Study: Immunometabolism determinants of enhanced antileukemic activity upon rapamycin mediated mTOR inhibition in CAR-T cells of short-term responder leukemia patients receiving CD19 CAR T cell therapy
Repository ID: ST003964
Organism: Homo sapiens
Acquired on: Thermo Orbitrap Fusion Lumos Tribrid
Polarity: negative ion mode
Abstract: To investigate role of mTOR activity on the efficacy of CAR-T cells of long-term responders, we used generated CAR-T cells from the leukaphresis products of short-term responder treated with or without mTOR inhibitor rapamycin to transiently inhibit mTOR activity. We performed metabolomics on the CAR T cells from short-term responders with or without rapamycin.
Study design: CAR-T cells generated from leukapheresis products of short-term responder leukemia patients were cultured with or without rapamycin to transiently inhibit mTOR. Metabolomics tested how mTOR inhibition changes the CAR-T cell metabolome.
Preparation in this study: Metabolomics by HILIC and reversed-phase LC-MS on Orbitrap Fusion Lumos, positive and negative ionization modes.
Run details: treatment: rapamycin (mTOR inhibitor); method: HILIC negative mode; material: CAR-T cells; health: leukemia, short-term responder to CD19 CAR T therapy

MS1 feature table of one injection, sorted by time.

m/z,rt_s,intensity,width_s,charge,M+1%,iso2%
278.185,403,5.0e4,84,-,-,-
116.934,405,9.3e4,8,-,-,-
217.108,406,4.7e4,72,-,-,-
285.134,406,4.1e4,3,-,-,-
285.888,407,6.1e4,60,-,-,-
351.220,407,5.3e4,79,-,-,-
144.067,407,5.0e4,114,-,-,-
328.168,407,4.3e4,55,-,-,-
277.145,407,4.2e4,81,-,-,-
121.030,407,4.5e5,136,-,-,-
268.130,407,8.5e4,75,-,-,-
209.046,408,5.8e4,27,-,-,-
689.497,408,5.4e4,22,-,-,-
136.892,408,4.7e4,53,-,-,-
287.223,408,4.2e4,45,-,-,-
100.926,409,4.1e4,84,-,-,-
140.035,409,4.1e4,16,-,-,-
134.895,409,1.2e5,57,-,-,-
283.246,409,4.6e4,157,-,-,-
112.993,409,4.5e4,3,-,-,-
236.096,410,6.8e4,62,-,-,-
78.959,410,4.1e4,42,-,-,-
688.493,411,1.0e5,21,-,-,-
180.042,411,5.8e4,77,-,-,-
183.004,411,4.9e4,267,-,-,-
219.087,411,4.8e4,49,-,-,-
112.004,411,4.4e4,23,-,-,-
112.989,412,1.2e5,13,-,-,-
116.934,412,9.8e4,4,-,-,-
125.036,412,4.3e4,88,-,-,-
295.182,413,8.2e4,219,-,-,-
351.112,413,4.1e4,57,-,-,-
265.075,414,2.3e5,114,-,-,-
257.103,414,5.0e4,270,-,-,-
379.252,414,9.9e4,70,-,-,-
265.947,414,7.3e4,71,-,-,-
112.990,415,9.8e4,30,-,-,-
142.020,415,9.5e4,97,-,-,-
138.988,415,8.2e4,85,-,-,-
485.000,415,5.4e4,101,-,-,-
